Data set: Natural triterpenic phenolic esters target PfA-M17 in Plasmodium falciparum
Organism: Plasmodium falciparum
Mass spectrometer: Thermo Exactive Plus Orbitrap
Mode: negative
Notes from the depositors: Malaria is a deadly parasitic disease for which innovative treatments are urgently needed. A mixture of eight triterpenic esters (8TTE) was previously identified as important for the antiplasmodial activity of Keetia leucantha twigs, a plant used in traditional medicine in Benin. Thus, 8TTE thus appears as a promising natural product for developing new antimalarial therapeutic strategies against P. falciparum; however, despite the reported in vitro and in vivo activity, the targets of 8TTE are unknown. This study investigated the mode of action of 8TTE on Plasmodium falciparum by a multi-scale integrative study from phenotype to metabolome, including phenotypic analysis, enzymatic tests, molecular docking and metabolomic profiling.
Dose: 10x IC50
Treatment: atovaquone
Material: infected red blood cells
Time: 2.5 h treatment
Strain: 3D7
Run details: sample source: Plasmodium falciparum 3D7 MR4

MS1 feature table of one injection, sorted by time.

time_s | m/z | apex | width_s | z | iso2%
829 | 223.986 | 5.7e5 | 7 | - | -
830 | 403.831 | 1.5e6 | 28 | - | -
830 | 174.939 | 7.9e5 | 3 | - | -
830 | 259.056 | 5.9e5 | 5 | 1 | -
830 | 320.977 | 1.1e6 | 5 | - | -
830 | 496.941 | 7.7e5 | 5 | 1 | -
830 | 154.998 | 5.4e5 | 2 | - | -
830 | 204.998 | 4.7e5 | 6 | - | -
831 | 168.990 | 2.6e6 | 2 | 1 | -
831 | 136.076 | 7.0e5 | 4 | - | -
831 | 663.085 | 5.3e5 | 6 | 1 | -
831 | 588.074 | 4.9e5 | 6 | - | -
831 | 159.066 | 1.2e6 | 3 | - | -
831 | 344.954 | 9.9e5 | 5 | - | -
832 | 289.067 | 1.6e6 | 5 | 1 | -
833 | 214.181 | 4.0e6 | 3 | - | -
833 | 246.061 | 3.4e6 | 2 | - | -
833 | 111.008 | 2.2e6 | 6 | 1 | -
833 | 154.998 | 1.4e6 | 6 | 1 | 11
833 | 343.006 | 1.1e6 | 5 | 1 | -
834 | 159.066 | 1.6e6 | 6 | 1 | -
834 | 578.958 | 1.2e6 | 5 | 1 | -
834 | 617.979 | 1.1e6 | 5 | 1 | -
834 | 348.972 | 9.3e5 | 6 | - | -
834 | 302.044 | 7.4e5 | 5 | - | -
834 | 174.972 | 6.6e5 | 3 | - | -
834 | 442.016 | 3.2e6 | 5 | 1 | 3
834 | 155.071 | 1.3e6 | 5 | - | -
834 | 174.939 | 6.7e5 | 3 | - | -
835 | 474.033 | 3.4e6 | 5 | 1 | 3
835 | 649.996 | 5.9e5 | 5 | 1 | -
836 | 174.960 | 1.5e6 | 13 | - | -
836 | 136.076 | 9.8e5 | 10 | 1 | -
836 | 228.051 | 7.8e5 | 5 | 1 | -
836 | 266.957 | 7.0e5 | 3 | - | -
836 | 299.233 | 5.7e5 | 14 | - | -
837 | 270.976 | 1.2e6 | 6 | 1 | -
837 | 338.988 | 3.3e6 | 6 | 1 | -
837 | 344.028 | 2.0e6 | 4 | 1 | 4
837 | 396.036 | 1.5e6 | 5 | 1 | -
837 | 514.951 | 1.2e6 | 7 | 1 | -
837 | 140.967 | 8.5e5 | 2 | - | -
838 | 174.973 | 6.8e5 | 3 | - | -
839 | 140.967 | 1.2e6 | 4 | - | -
839 | 370.890 | 6.2e5 | 4 | - | -
839 | 624.850 | 1.2e6 | 5 | - | -
839 | 352.899 | 9.5e5 | 6 | - | -
840 | 176.935 | 1.6e6 | 6 | - | -
840 | 174.952 | 1.5e6 | 4 | - | -
840 | 203.056 | 7.3e5 | 7 | 1 | -
840 | 174.966 | 4.5e5 | 14 | - | -
841 | 145.087 | 1.8e6 | 3 | - | -
841 | 176.925 | 9.4e5 | 5 | - | -
841 | 342.938 | 3.3e6 | 5 | 1 | 2
841 | 218.139 | 2.9e6 | 14 | - | -
841 | 341.064 | 7.1e5 | 5 | 1 | -
842 | 518.902 | 7.5e5 | 5 | - | -
842 | 303.083 | 2.2e6 | 7 | 1 | -
842 | 334.957 | 1.5e6 | 5 | 1 | -
842 | 340.991 | 8.8e5 | 6 | 1 | -
843 | 347.170 | 1.6e6 | 6 | 1 | -
843 | 141.055 | 1.4e6 | 6 | 1 | -
843 | 174.940 | 4.5e5 | 4 | - | -
843 | 174.953 | 1.5e6 | 10 | - | -
843 | 208.061 | 1.2e6 | 5 | 1 | -
844 | 232.155 | 2.7e6 | 24 | - | -
844 | 131.071 | 2.7e6 | 8 | 1 | -
844 | 154.965 | 5.6e5 | 5 | - | -
845 | 302.233 | 4.0e6 | 9 | 1 | -
845 | 218.139 | 3.1e6 | 4 | 1 | -
845 | 273.072 | 1.8e6 | 6 | 1 | -
845 | 372.902 | 1.1e6 | 82 | - | -
846 | 175.096 | 2.1e6 | 2 | - | -
846 | 127.076 | 1.2e6 | 8 | 1 | -
846 | 304.078 | 9.4e5 | 5 | 1 | -
846 | 480.042 | 4.9e5 | 5 | - | -
847 | 548.865 | 8.3e5 | 31 | - | -
847 | 317.098 | 6.5e5 | 5 | 1 | -
849 | 232.155 | 3.7e6 | 5 | - | -
849 | 218.139 | 3.6e6 | 6 | - | -
849 | 158.118 | 1.9e6 | 29 | 1 | -
849 | 196.938 | 1.3e6 | 63 | - | -
849 | 246.170 | 8.4e5 | 45 | 1 | -
850 | 276.987 | 4.6e6 | 2 | - | -
850 | 282.207 | 1.1e6 | 11 | 1 | -
850 | 230.175 | 7.3e5 | 51 | 1 | -
850 | 355.332 | 5.9e5 | 12 | - | -
850 | 393.306 | 5.7e5 | 11 | - | -
850 | 161.081 | 2.5e6 | 8 | 1 | -
851 | 260.150 | 1.1e6 | 28 | - | -
852 | 303.083 | 3.6e6 | 7 | 1 | -
852 | 289.067 | 9.3e5 | 6 | 1 | -
852 | 427.018 | 5.1e5 | 6 | - | -
853 | 452.951 | 1.7e6 | 6 | 1 | -
853 | 777.948 | 1.2e6 | 6 | 1 | -
853 | 268.191 | 6.2e5 | 15 | 1 | -
853 | 443.384 | 5.2e5 | 12 | - | -
853 | 158.082 | 4.9e5 | 6 | - | -
853 | 853.049 | 6.1e5 | 4 | 1 | -
854 | 391.309 | 1.7e6 | 11 | - | -
854 | 274.056 | 5.7e5 | 5 | - | -
855 | 196.975 | 7.0e5 | 5 | - | -
855 | 401.015 | 6.2e5 | 5 | 1 | -
855 | 200.129 | 5.7e5 | 14 | - | -
858 | 248.023 | 8.0e5 | 5 | 1 | -
858 | 598.050 | 8.0e5 | 5 | 1 | -
859 | 182.988 | 2.4e6 | 5 | - | -
859 | 272.223 | 7.6e5 | 9 | - | -
861 | 377.135 | 8.8e5 | 6 | 1 | -
861 | 180.030 | 4.5e5 | 5 | - | -
862 | 355.259 | 2.6e6 | 10 | 1 | 2
862 | 304.176 | 2.1e6 | 11 | 1 | -
863 | 286.238 | 3.6e6 | 8 | 1 | -
863 | 383.291 | 4.7e5 | 10 | 1 | -
863 | 174.960 | 4.6e5 | 20 | - | -
865 | 215.176 | 5.8e5 | 17 | 1 | -
865 | 410.026 | 6.1e5 | 6 | 1 | -
866 | 158.082 | 7.1e5 | 7 | 1 | -
866 | 211.097 | 5.2e5 | 7 | 1 | -
866 | 243.009 | 5.9e5 | 23 | - | -
866 | 112.985 | 5.8e5 | 28 | - | -
868 | 182.988 | 3.9e6 | 12 | - | -
868 | 170.118 | 8.0e5 | 55 | - | -
868 | 212.129 | 5.8e5 | 18 | - | -
869 | 329.280 | 9.4e5 | 14 | 1 | -
869 | 305.081 | 8.6e5 | 5 | 1 | -
870 | 224.056 | 8.8e5 | 5 | 1 | -
870 | 317.062 | 5.0e5 | 6 | 1 | -
870 | 226.996 | 2.6e6 | 3 | 1 | -
872 | 341.038 | 1.6e6 | 5 | 1 | -
873 | 172.098 | 3.3e6 | 5 | 1 | -
874 | 129.055 | 1.9e6 | 6 | 1 | -
874 | 401.338 | 9.6e5 | 16 | - | -
875 | 212.980 | 5.3e5 | 5 | - | -
876 | 341.244 | 5.5e5 | 56 | - | -
877 | 217.071 | 4.4e6 | 6 | 1 | -
877 | 214.181 | 4.4e6 | 8 | - | -
877 | 268.131 | 2.7e6 | 15 | 1 | 33
877 | 284.222 | 1.6e6 | 12 | 1 | -
877 | 228.160 | 1.6e6 | 49 | 1 | -
877 | 292.176 | 7.9e5 | 14 | 1 | -
877 | 462.066 | 6.8e5 | 5 | 1 | -
877 | 169.048 | 6.7e5 | 51 | 1 | -
877 | 256.228 | 6.1e5 | 8 | 1 | -
878 | 306.047 | 9.2e5 | 2 | - | -
879 | 224.056 | 1.6e6 | 5 | 1 | -
881 | 187.061 | 6.0e5 | 6 | 1 | -
882 | 208.134 | 2.0e6 | 8 | 1 | -
882 | 141.017 | 1.9e6 | 68 | - | -
882 | 345.239 | 1.8e6 | 18 | - | -
882 | 331.260 | 5.7e5 | 9 | 1 | -
883 | 244.155 | 1.3e6 | 19 | 1 | -
883 | 369.589 | 6.1e5 | 6 | 2 | -
884 | 280.131 | 1.0e6 | 14 | 1 | 31
884 | 302.051 | 1.5e6 | 5 | 1 | -
884 | 496.025 | 9.0e5 | 5 | 1 | -
885 | 143.071 | 1.9e6 | 8 | 1 | -
885 | 200.986 | 5.7e5 | 5 | - | -
885 | 196.025 | 4.6e5 | 5 | - | -
887 | 191.019 | 2.3e6 | 4 | - | -
887 | 230.139 | 5.7e5 | 7 | 1 | -
888 | 404.264 | 7.8e5 | 6 | 1 | -
888 | 187.097 | 1.6e6 | 3 | - | -
888 | 139.076 | 1.2e6 | 7 | 1 | -
889 | 158.090 | 3.4e6 | 7 | 1 | -
889 | 203.109 | 9.9e5 | 8 | - | -
889 | 327.198 | 5.9e5 | 5 | 1 | -
890 | 392.265 | 1.2e6 | 7 | 1 | -
890 | 241.105 | 8.1e5 | 7 | 1 | -
890 | 343.098 | 7.5e5 | 7 | 1 | -
890 | 317.196 | 6.5e5 | 5 | 1 | -
890 | 333.191 | 6.4e5 | 7 | 1 | -
890 | 388.270 | 1.1e6 | 14 | 1 | -
890 | 159.105 | 8.3e5 | 6 | - | -
890 | 270.985 | 6.2e5 | 5 | - | -
891 | 187.097 | 2.1e6 | 13 | 1 | -
891 | 159.106 | 8.9e5 | 6 | - | -
891 | 165.019 | 2.9e6 | 2 | - | -
891 | 286.238 | 2.7e6 | 8 | 1 | -
892 | 315.180 | 5.7e5 | 5 | 1 | -
894 | 282.207 | 3.5e6 | 7 | 1 | -
894 | 156.074 | 2.2e6 | 6 | 1 | -
895 | 232.155 | 4.5e6 | 4 | - | -
895 | 384.238 | 7.5e5 | 7 | 1 | -
896 | 214.181 | 2.8e6 | 18 | - | -
896 | 450.082 | 5.9e5 | 5 | 1 | -
897 | 264.137 | 2.0e6 | 9 | 1 | 30
898 | 378.249 | 6.3e5 | 6 | 1 | -
898 | 198.113 | 5.9e5 | 47 | - | -
898 | 305.196 | 4.6e5 | 6 | 1 | -
898 | 146.090 | 2.6e6 | 8 | 1 | -
898 | 345.275 | 2.5e6 | 9 | 1 | -
898 | 374.254 | 1.4e6 | 6 | 1 | -
898 | 143.107 | 4.6e5 | 15 | - | -
899 | 238.072 | 7.2e5 | 5 | 1 | -
899 | 316.212 | 1.4e6 | 10 | 1 | -
899 | 242.212 | 9.6e5 | 10 | 1 | -
900 | 247.118 | 6.6e5 | 6 | 1 | -
901 | 143.071 | 1.9e6 | 8 | 1 | 21
902 | 402.249 | 2.2e6 | 6 | 1 | 2
902 | 226.144 | 1.9e6 | 8 | 1 | -
902 | 406.244 | 1.2e6 | 6 | 1 | -
902 | 286.165 | 7.0e5 | 8 | 1 | 16
902 | 347.170 | 1.8e6 | 5 | 1 | -
903 | 304.552 | 1.6e6 | 7 | 2 | -
903 | 610.112 | 2.7e6 | 6 | 1 | 8
904 | 186.113 | 7.6e5 | 14 | 1 | -
905 | 225.113 | 1.8e6 | 6 | 1 | -
905 | 359.124 | 7.1e5 | 5 | 1 | -
906 | 175.097 | 1.3e6 | 2 | - | -
906 | 188.092 | 2.0e6 | 9 | 1 | -
907 | 258.207 | 1.0e6 | 8 | 1 | -
907 | 243.171 | 5.4e5 | 17 | - | -
909 | 217.071 | 3.1e6 | 6 | 1 | -
910 | 657.940 | 2.2e6 | 5 | 1 | 3
910 | 402.010 | 2.2e6 | 6 | 1 | 3
910 | 503.958 | 8.6e5 | 5 | 1 | -
910 | 300.181 | 5.9e5 | 7 | - | -
910 | 465.981 | 3.8e6 | 5 | 1 | 3
910 | 354.983 | 9.7e5 | 5 | - | -
911 | 328.249 | 2.9e6 | 9 | 1 | -
911 | 170.082 | 2.9e6 | 2 | - | -
911 | 156.946 | 2.8e6 | 5 | - | -
911 | 579.026 | 2.3e6 | 4 | 1 | 4
911 | 214.181 | 2.3e6 | 9 | - | -
911 | 187.097 | 2.2e6 | 2 | - | -
911 | 396.993 | 1.2e6 | 4 | 1 | -
911 | 189.076 | 9.5e5 | 6 | 1 | -
911 | 240.484 | 8.7e5 | 5 | - | -
911 | 129.055 | 5.5e5 | 5 | - | -
912 | 159.066 | 3.3e6 | 5 | 1 | -
912 | 191.092 | 2.4e6 | 10 | - | -
912 | 322.003 | 1.2e6 | 3 | - | -
912 | 202.108 | 1.1e6 | 7 | 1 | -
912 | 337.034 | 1.1e6 | 6 | 1 | -
912 | 645.013 | 9.5e5 | 3 | 1 | -
912 | 343.259 | 6.6e5 | 12 | 1 | -
912 | 256.228 | 6.1e5 | 14 | 1 | -
912 | 191.019 | 2.2e6 | 4 | - | -
912 | 353.029 | 8.8e5 | 5 | 1 | -
913 | 747.935 | 1.6e6 | 3 | 1 | -
913 | 354.973 | 1.0e6 | 4 | - | -
913 | 171.066 | 1.5e6 | 7 | 1 | -
913 | 302.233 | 6.7e5 | 10 | 1 | -
913 | 169.087 | 5.7e5 | 5 | - | -
914 | 142.123 | 8.6e5 | 6 | - | -
914 | 176.935 | 5.2e5 | 3 | - | -
915 | 732.119 | 1.2e6 | 7 | 1 | -
915 | 552.892 | 1.1e6 | 7 | 1 | -
916 | 796.868 | 4.0e6 | 5 | 1 | 7
916 | 184.985 | 3.1e6 | 5 | 1 | -
916 | 241.317 | 2.1e6 | 7 | - | -
916 | 982.082 | 1.1e6 | 5 | 1 | 12
916 | 246.941 | 8.2e5 | 7 | - | -
916 | 287.197 | 6.1e5 | 9 | 1 | -
916 | 264.338 | 4.8e5 | 5 | - | -
916 | 290.948 | 2.3e6 | 6 | - | -
916 | 706.874 | 2.0e6 | 6 | 1 | 6
916 | 185.081 | 6.6e5 | 3 | - | -
916 | 176.935 | 5.0e5 | 4 | - | -
916 | 538.895 | 4.8e5 | 5 | - | -
917 | 157.086 | 4.1e6 | 10 | - | -
917 | 137.024 | 4.0e6 | 4 | - | -
917 | 175.097 | 2.4e6 | 6 | - | -
917 | 142.123 | 9.3e5 | 7 | - | -
917 | 203.092 | 7.8e5 | 7 | 1 | -
917 | 289.951 | 6.1e5 | 6 | - | -
917 | 167.978 | 5.3e5 | 3 | - | -
917 | 278.966 | 5.3e5 | 10 | - | -
918 | 264.937 | 6.1e5 | 7 | - | -
918 | 284.222 | 2.5e6 | 6 | 1 | -
918 | 191.019 | 2.2e6 | 12 | - | -
918 | 286.933 | 1.7e6 | 9 | - | -
918 | 250.121 | 6.3e5 | 10 | 1 | 34
919 | 185.081 | 4.3e6 | 3 | 1 | -
919 | 388.944 | 2.0e6 | 6 | 1 | -
919 | 159.066 | 1.9e6 | 6 | - | -
919 | 172.097 | 1.2e6 | 6 | 1 | -
919 | 300.217 | 7.2e5 | 7 | 1 | -
919 | 200.129 | 5.1e5 | 9 | 1 | -
920 | 787.941 | 1.6e6 | 3 | 1 | 5
920 | 141.017 | 9.4e5 | 9 | - | -
920 | 162.982 | 8.9e5 | 5 | - | -
920 | 141.092 | 6.8e5 | 13 | - | -
921 | 191.092 | 2.3e6 | 13 | - | -
921 | 748.918 | 1.5e6 | 4 | 1 | 6
921 | 260.488 | 8.7e5 | 6 | - | -
921 | 244.155 | 3.4e6 | 3 | - | -
921 | 274.165 | 3.1e6 | 18 | 1 | -
921 | 697.946 | 1.0e6 | 5 | 1 | -
922 | 418.954 | 5.3e5 | 5 | - | -
922 | 400.944 | 3.0e6 | 5 | 1 | 3
922 | 658.924 | 2.0e6 | 5 | 1 | 5
922 | 240.976 | 1.5e6 | 6 | - | -
922 | 504.942 | 7.0e5 | 4 | - | -
923 | 199.968 | 8.0e5 | 6 | - | -
923 | 245.158 | 4.9e5 | 7 | 1 | -
924 | 290.160 | 9.8e5 | 7 | 1 | -
924 | 303.192 | 2.2e6 | 11 | 1 | -
924 | 266.116 | 8.5e5 | 6 | 1 | 28
924 | 262.121 | 6.7e5 | 8 | 1 | 35
924 | 279.147 | 5.8e5 | 9 | 1 | 36
924 | 508.975 | 5.2e5 | 5 | 1 | -
924 | 771.946 | 4.7e5 | 5 | - | -
925 | 989.954 | 6.9e5 | 4 | 1 | -
925 | 286.165 | 1.6e6 | 11 | 1 | -
926 | 226.144 | 2.5e6 | 9 | 1 | -
926 | 238.891 | 6.2e5 | 2 | - | -
926 | 307.195 | 5.2e5 | 8 | - | -
926 | 158.923 | 4.9e5 | 8 | - | -
927 | 126.500 | 5.8e5 | 7 | - | -
928 | 252.991 | 8.6e5 | 6 | 2 | -
928 | 847.466 | 7.5e5 | 6 | 1 | -
928 | 376.079 | 6.8e5 | 5 | 2 | -
928 | 524.960 | 4.9e5 | 6 | 2 | -
928 | 306.191 | 3.2e6 | 8 | - | -
928 | 238.071 | 7.5e5 | 5 | 1 | -
929 | 171.066 | 1.3e6 | 6 | 1 | -
929 | 285.147 | 6.0e5 | 9 | - | -
930 | 401.015 | 4.5e5 | 5 | - | -
930 | 289.165 | 2.6e6 | 18 | 1 | -
930 | 200.092 | 1.2e6 | 4 | - | -
931 | 366.927 | 9.0e5 | 9 | - | -
931 | 357.275 | 4.7e5 | 22 | - | -
932 | 430.120 | 6.3e5 | 9 | 1 | -
932 | 620.424 | 4.9e5 | 7 | - | -
932 | 415.353 | 1.6e6 | 23 | 1 | -
932 | 527.969 | 1.5e6 | 11 | 1 | -
932 | 734.862 | 4.6e5 | 4 | 1 | -
933 | 883.159 | 9.0e5 | 8 | - | -
933 | 428.131 | 1.3e6 | 6 | 2 | -
934 | 391.309 | 7.7e5 | 10 | 1 | 34
934 | 528.235 | 5.2e5 | 6 | 2 | -
935 | 501.335 | 6.5e5 | 3 | 1 | -
935 | 411.395 | 5.2e5 | 10 | 1 | -
935 | 404.264 | 3.2e6 | 5 | 1 | 2
935 | 386.254 | 1.2e6 | 5 | 1 | -
935 | 332.207 | 6.2e5 | 9 | 1 | -
936 | 402.249 | 5.7e5 | 23 | 1 | -
936 | 392.265 | 5.1e5 | 18 | 1 | -
938 | 325.601 | 1.7e6 | 6 | 2 | -
938 | 652.209 | 1.1e6 | 6 | 1 | 7
940 | 427.123 | 1.3e6 | 5 | 2 | -
940 | 254.066 | 1.2e6 | 5 | 1 | -
940 | 288.145 | 7.8e5 | 7 | 1 | -
940 | 413.126 | 5.9e5 | 5 | 2 | -
941 | 298.238 | 4.0e6 | 8 | 1 | 1
942 | 397.306 | 2.5e6 | 11 | 1 | 3
942 | 258.134 | 6.2e5 | 6 | 1 | -
942 | 533.416 | 1.2e6 | 9 | 1 | 6
942 | 383.291 | 4.5e5 | 15 | - | -
942 | 545.416 | 4.5e5 | 10 | 1 | -
945 | 533.077 | 5.4e5 | 6 | 2 | -
945 | 296.186 | 2.5e6 | 6 | 1 | -
946 | 406.280 | 6.7e5 | 21 | 1 | -
947 | 300.254 | 1.8e6 | 19 | 1 | -
948 | 271.202 | 1.6e6 | 8 | 1 | -
948 | 256.228 | 3.1e6 | 7 | 1 | 1
949 | 318.245 | 4.6e5 | 7 | 1 | -
949 | 345.239 | 1.2e6 | 24 | 1 | -
949 | 420.260 | 7.7e5 | 17 | 1 | -
949 | 577.770 | 5.7e5 | 5 | 2 | -
952 | 272.223 | 2.0e6 | 7 | 1 | -
952 | 401.338 | 1.1e6 | 23 | 1 | 3
952 | 395.291 | 1.4e6 | 12 | 1 | -
954 | 509.746 | 4.7e5 | 6 | 2 | -
957 | 343.260 | 2.0e6 | 9 | 1 | 2
958 | 629.655 | 8.3e5 | 7 | 2 | -
958 | 462.191 | 5.5e5 | 21 | 1 | -
958 | 385.307 | 5.0e5 | 11 | 1 | -
959 | 260.186 | 7.5e5 | 18 | - | -
960 | 270.207 | 4.1e6 | 8 | 1 | 1
960 | 286.166 | 1.1e6 | 9 | 1 | -
961 | 356.207 | 9.3e5 | 8 | 1 | -
962 | 300.217 | 1.2e6 | 10 | 1 | -
962 | 386.254 | 5.0e5 | 8 | 1 | -
963 | 268.228 | 1.3e6 | 9 | 1 | -
964 | 535.084 | 2.0e6 | 6 | 2 | -
964 | 254.212 | 1.2e6 | 7 | 1 | -
965 | 532.186 | 9.5e5 | 6 | 2 | -
965 | 449.286 | 5.3e5 | 5 | 1 | -
969 | 359.255 | 2.0e6 | 11 | 1 | -
969 | 355.260 | 9.3e5 | 9 | 1 | -
970 | 388.270 | 9.9e5 | 10 | 1 | -
970 | 374.254 | 6.4e5 | 11 | 1 | 9
971 | 459.343 | 1.3e6 | 7 | 1 | 4
971 | 319.212 | 4.0e6 | 5 | 1 | 1
971 | 261.134 | 2.4e6 | 6 | 1 | -
971 | 327.198 | 5.9e5 | 5 | 1 | -
972 | 273.182 | 9.3e5 | 7 | 1 | -
972 | 389.302 | 7.6e5 | 7 | 1 | -
973 | 256.228 | 1.0e6 | 9 | 1 | -
973 | 264.244 | 7.1e5 | 13 | 1 | -
974 | 432.259 | 1.1e6 | 6 | 1 | 3
975 | 272.150 | 5.1e5 | 9 | 1 | -
976 | 274.166 | 3.7e6 | 19 | 1 | -
976 | 517.421 | 9.7e5 | 10 | 1 | 5
976 | 314.197 | 1.7e6 | 8 | 1 | -
977 | 372.239 | 4.9e5 | 5 | 1 | -
978 | 808.117 | 1.1e6 | 6 | 1 | 5
